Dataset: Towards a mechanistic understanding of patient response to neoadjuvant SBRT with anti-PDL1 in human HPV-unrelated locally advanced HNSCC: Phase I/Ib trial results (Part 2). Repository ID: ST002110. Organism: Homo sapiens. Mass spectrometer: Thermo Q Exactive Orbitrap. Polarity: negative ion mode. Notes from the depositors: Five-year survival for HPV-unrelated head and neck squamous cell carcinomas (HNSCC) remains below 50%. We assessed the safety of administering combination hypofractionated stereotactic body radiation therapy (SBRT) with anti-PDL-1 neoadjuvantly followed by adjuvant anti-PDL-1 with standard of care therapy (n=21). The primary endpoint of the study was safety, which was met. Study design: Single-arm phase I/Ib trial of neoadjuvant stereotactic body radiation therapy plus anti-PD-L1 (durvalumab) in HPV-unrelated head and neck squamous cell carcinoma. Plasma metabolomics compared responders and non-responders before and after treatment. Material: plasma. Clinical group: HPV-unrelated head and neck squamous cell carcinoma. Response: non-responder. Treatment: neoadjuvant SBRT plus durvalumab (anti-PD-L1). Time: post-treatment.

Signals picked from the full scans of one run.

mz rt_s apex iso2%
283.191 228 1.3e5 -
282.207 228 1.1e5 -
187.133 228 1.0e5 -
173.117 228 9.9e4 -
154.946 228 9.8e4 -
201.149 228 4.3e4 -
217.144 228 3.6e4 -
285.207 228 3.6e4 -
130.086 228 3.6e4 -
293.176 228 3.5e4 -
329.288 228 3.0e4 -
173.956 228 2.4e4 -
112.936 228 1.8e4 -
164.071 228 1.5e4 -
158.892 228 6.5e4 -
213.149 228 2.6e4 -
963.592 228 1.7e4 -
156.996 229 5.7e4 -
540.331 229 5.2e4 -
227.165 229 2.5e4 -
118.941 229 2.4e4 -
229.180 229 2.1e4 -
97.974 229 1.8e4 -
173.994 229 1.6e4 -
285.989 229 1.2e5 -
376.226 229 5.3e4 -
196.885 229 3.8e4 -
172.997 229 3.0e4 -
215.164 229 2.8e4 -
542.310 229 2.0e4 -
241.217 229 1.9e4 -
213.185 229 1.8e4 -
93.000 229 1.7e4 -
173.496 229 1.6e4 -
200.903 229 1.4e4 -
176.948 230 1.6e5 -
76.968 230 1.6e5 -
299.098 230 1.0e5 -
347.003 230 9.5e4 -
236.916 230 8.7e4 -
238.911 230 8.2e4 -
271.228 230 4.3e4 -
231.160 230 3.6e4 -
348.997 230 3.0e4 -
204.903 230 3.0e4 -
164.888 230 2.6e4 -
202.902 230 2.4e4 -
243.196 230 2.3e4 -
287.222 230 2.1e4 -
99.970 230 1.8e4 -
558.333 230 1.7e4 -
161.889 230 1.5e4 -
259.191 230 1.4e4 -
292.899 230 1.4e4 -
171.047 230 1.4e4 -
162.887 230 1.4e4 -
171.138 230 1.1e5 -
593.478 230 2.9e4 -
241.074 230 2.5e4 -
269.212 230 2.2e4 -
352.856 230 1.7e4 -
239.911 230 1.3e4 -
568.362 231 8.9e4 -
274.879 231 4.3e4 -
158.992 231 2.3e4 -
273.207 231 1.7e4 -
763.560 231 1.5e4 -
354.852 231 1.5e4 -
346.055 231 1.5e4 -
257.212 231 1.3e4 -
584.357 231 1.1e5 -
178.944 231 9.7e4 -
581.329 231 8.0e4 -
199.896 231 6.0e4 -
164.010 231 5.1e4 -
433.236 231 3.6e4 -
818.553 231 2.9e4 -
240.907 231 2.6e4 -
240.081 231 2.3e4 -
201.904 231 2.2e4 -
820.568 231 1.7e4 -
206.905 231 1.4e4 -
380.257 231 1.4e4 -
203.904 231 1.2e4 -
329.030 231 8.4e4 -
161.099 231 4.7e4 -
278.870 231 4.1e4 -
227.201 231 3.7e4 -
299.044 231 2.7e4 -
307.958 231 2.1e4 -
245.175 231 2.1e4 -
595.494 231 1.6e4 -
437.267 231 1.4e4 -
146.045 231 1.3e4 -
114.935 232 1.1e5 -
200.892 232 1.1e5 -
604.362 232 6.6e4 -
133.013 232 3.8e4 -
606.341 232 3.8e4 -
129.018 232 3.8e4 -
242.872 232 3.7e4 -
590.346 232 3.1e4 -
240.077 232 2.6e4 -
201.892 232 1.9e4 -
309.856 232 1.5e4 -
345.000 232 1.3e4 -
137.995 232 1.2e4 -
203.056 232 1.2e4 -
79.029 232 8.9e4 -
162.077 232 2.6e4 -
221.066 232 1.9e4 -
210.078 232 1.8e4 -
149.082 232 1.8e4 -
118.898 232 1.8e4 -
123.066 232 1.7e4 -
160.062 232 1.6e4 -
237.089 232 1.4e4 -
204.088 232 1.2e4 -
197.082 232 1.1e4 -
147.029 233 3.3e4 -
240.870 233 1.0e5 -
237.871 233 6.2e4 -
196.894 233 5.3e4 -
236.870 233 3.5e4 -
306.960 233 1.7e4 -
84.020 233 1.3e4 -
104.006 233 1.2e4 -
168.077 233 7.5e3 -
215.009 233 1.0e5 -
391.020 233 9.4e3 -
262.818 234 7.2e3 -
192.022 234 1.8e5 -
238.870 234 6.6e4 -
239.871 234 4.2e4 -
143.914 234 2.3e4 -
171.909 234 2.1e4 -
147.019 234 7.3e3 -
234.872 235 6.1e4 -
176.935 235 1.9e4 -
273.883 235 1.7e4 -
310.854 235 1.5e4 -
216.012 235 1.0e4 -
311.856 235 8.6e3 -
295.807 235 8.0e3 -
272.883 236 8.2e4 -
111.007 236 8.1e4 -
138.889 236 5.2e4 -
199.169 236 3.8e4 -
173.008 236 3.7e4 -
193.023 236 3.5e4 -
184.954 236 3.4e4 -
98.965 236 1.9e4 -
312.855 236 1.9e4 -
184.985 236 1.3e4 -
132.945 236 1.2e4 -
202.928 236 1.1e4 -
198.954 236 9.0e3 -
123.007 236 8.8e3 -
352.856 236 9.7e3 -
104.034 236 7.6e3 -
110.071 237 1.4e4 -
105.018 237 1.1e4 -
95.979 237 8.6e4 -
96.976 237 4.7e4 -
66.010 237 1.6e4 -
96.983 237 1.5e4 -
80.010 237 1.4e4 -
149.059 237 1.1e4 -
134.058 237 9.4e3 -
97.028 237 7.9e3 -
93.021 237 7.5e3 -
161.893 238 1.9e5 -
158.892 238 1.8e5 -
348.000 238 1.8e5 -
294.831 238 1.2e5 8
89.013 238 7.7e4 -
346.993 238 6.8e4 -
119.060 238 5.9e4 -
174.946 238 4.8e4 -
217.853 238 4.8e4 -
244.939 238 4.8e4 -
200.949 238 3.5e4 -
294.993 238 2.4e4 -
290.945 238 2.4e4 -
214.859 238 2.1e4 -
175.071 238 1.9e4 -
207.105 238 1.7e4 -
505.988 238 1.7e4 -
292.837 238 1.5e4 -
210.925 238 1.4e4 -
632.172 238 1.4e4 -
197.082 238 1.2e4 -
306.857 238 1.2e4 -
176.894 238 1.1e4 -
339.796 238 1.0e4 -
234.819 238 1.0e4 -
152.034 238 9.4e3 -
227.041 238 9.2e3 -
341.999 238 9.1e3 -
264.952 238 8.4e3 -
210.930 238 8.0e3 -
217.108 238 7.9e3 -
195.905 238 1.7e5 -
192.910 238 5.6e4 -
340.796 238 2.0e4 -
337.796 238 1.5e4 -
218.852 238 1.2e4 -
173.496 238 8.7e3 -
365.003 238 8.4e3 -
426.022 239 2.8e4 -
291.083 239 1.6e4 -
336.795 239 7.8e3 -
338.795 240 1.9e4 -
139.039 240 8.2e3 -
104.034 240 8.1e3 -
111.038 240 6.7e3 -
162.018 240 1.3e4 -
124.058 241 1.5e4 -
334.797 241 1.4e4 -
208.934 241 1.2e4 -
108.038 241 1.2e4 -
342.798 241 9.3e3 -
174.886 241 1.0e4 -
161.034 241 7.4e3 -
158.892 242 1.7e5 -
196.909 242 3.4e4 -
158.046 242 1.9e4 -
147.019 242 8.6e3 -
131.035 242 1.3e5 -
129.044 242 1.4e4 -
172.070 242 1.0e4 -
139.069 242 8.5e3 -
123.901 242 7.7e3 -
149.082 242 6.6e3 -
143.035 243 1.8e4 -
154.927 243 1.9e4 -
176.082 243 1.4e4 -
103.029 243 1.1e4 -
191.093 244 2.0e4 -
214.073 244 1.7e4 -
119.043 244 1.5e4 -
135.038 244 1.4e4 -
118.941 244 1.3e4 -
200.057 244 1.2e4 -
158.054 244 8.7e3 -
200.954 244 8.5e3 -
158.949 244 8.0e3 -
229.084 244 7.5e3 -
99.005 244 1.7e5 -
138.066 244 1.0e5 -
100.984 244 8.8e4 -
162.066 244 7.7e4 -
116.024 244 7.2e4 -
81.044 244 5.4e4 -
178.061 244 4.2e4 -
156.920 244 3.8e4 -
116.971 244 3.8e4 -
213.001 244 3.7e4 -
111.055 244 3.7e4 -
181.008 244 3.7e4 -
142.019 244 3.4e4 -
92.926 244 2.7e4 -
118.950 244 2.5e4 -
138.909 244 2.3e4 -
178.972 244 2.1e4 -
94.924 244 1.7e4 -
169.051 244 1.7e4 -
164.977 244 1.5e4 -
181.072 244 1.3e4 -
246.981 244 1.3e4 -
188.057 244 1.2e4 -
125.071 244 1.2e4 -
166.956 244 1.1e4 -
182.988 244 1.1e4 -
151.069 244 1.1e4 -
142.995 244 9.2e3 -
110.969 244 8.7e3 -
160.070 244 8.6e3 -
132.038 244 8.1e3 -
184.874 244 7.9e3 -
74.960 245 3.7e4 -
194.988 245 1.9e4 -
128.958 245 1.6e4 -
118.968 245 1.5e4 -
220.913 245 1.4e4 -
76.957 245 1.3e4 -
207.088 245 1.2e4 -
178.962 245 1.1e4 -
128.979 245 9.5e3 -
126.066 245 9.3e3 -
434.724 245 8.8e3 -
165.066 245 8.5e3 -
148.070 245 7.2e3 -
246.897 245 7.1e3 -
181.051 245 6.7e3 -
174.066 245 2.3e4 -
153.066 245 1.9e4 -
204.088 245 1.5e4 -
139.061 245 1.2e4 -
131.060 245 1.2e4 -
149.071 245 9.6e3 -
218.068 245 8.3e3 -
164.956 246 3.6e4 -
202.073 246 3.2e4 -
216.088 246 2.3e4 -
104.952 246 2.1e4 -
144.922 246 1.9e4 -
369.982 246 1.5e4 -
222.936 246 1.2e4 -
230.104 246 1.1e4 -
131.081 246 1.1e4 -
270.942 246 1.0e4 -
200.944 246 9.9e3 -
144.974 246 8.5e3 -
163.061 246 1.4e5 -
134.972 246 1.3e5 -
176.983 246 1.1e5 -
152.977 246 7.1e4 -
218.949 246 5.3e4 -
135.055 246 5.3e4 -
94.028 246 4.9e4 -
204.970 246 4.5e4 -
190.954 246 4.4e4 -
110.043 246 3.8e4 -
83.031 246 3.4e4 -
232.965 246 3.1e4 -
193.072 246 2.8e4 -
190.072 246 2.7e4 -
188.938 246 2.4e4 -
198.965 246 2.3e4 -
178.902 246 2.1e4 -
137.071 246 2.1e4 -
176.046 246 2.0e4 -
180.925 246 1.7e4 -
190.061 246 1.7e4 -
228.088 246 1.7e4 -
131.043 246 1.7e4 -
158.035 246 1.6e4 -
167.056 246 1.6e4 -
136.039 246 1.6e4 -
209.004 246 1.5e4 -
150.961 246 1.5e4 -
152.082 246 1.4e4 -
196.072 246 1.3e4 -
123.066 246 1.3e4 -
180.972 246 1.2e4 -
217.072 246 1.2e4 -
220.083 246 1.1e4 -
199.062 246 1.1e4 -
208.920 246 1.0e4 -
185.046 246 1.0e4 -
99.055 246 9.9e3 -
163.966 246 9.8e3 -
125.059 246 8.8e3 -
234.983 246 8.7e3 -
145.039 246 8.1e3 -
184.915 246 7.5e3 -
166.993 247 5.2e4 -
162.959 247 5.1e4 -
184.949 247 2.6e4 -
156.954 247 2.1e4 -
92.013 247 9.5e3 -
156.964 247 8.7e3 -
147.055 247 2.0e4 -
228.931 247 1.8e4 -
172.050 247 1.7e4 -
206.897 247 1.6e4 -
280.989 247 1.3e4 -
272.958 247 7.8e3 -
155.035 248 1.0e4 -
240.945 249 2.0e4 -
196.868 249 7.3e3 -
102.955 249 6.0e4 -
152.938 249 2.4e4 -
151.061 249 2.4e4 -
168.077 249 2.0e4 -
108.044 249 1.8e4 -
164.963 249 1.1e4 -
232.083 249 1.0e4 -
176.057 249 9.2e3 -
208.072 249 7.6e3 -
191.056 249 2.1e4 -
156.077 249 6.9e3 -
195.088 250 5.9e3 -
254.961 250 2.5e4 -
194.939 250 1.3e4 -
238.833 250 1.1e4 -
163.050 250 9.7e3 -
154.935 250 9.4e3 -
145.097 250 8.9e3 -
155.946 251 9.8e3 -
157.011 251 1.3e4 -
153.041 251 7.6e3 -
223.083 252 7.7e3 -
165.055 252 6.6e3 -
123.007 252 8.1e3 -
93.021 252 5.6e3 -
131.045 253 9.5e3 -
130.094 253 5.9e3 -
140.985 254 1.4e5 -
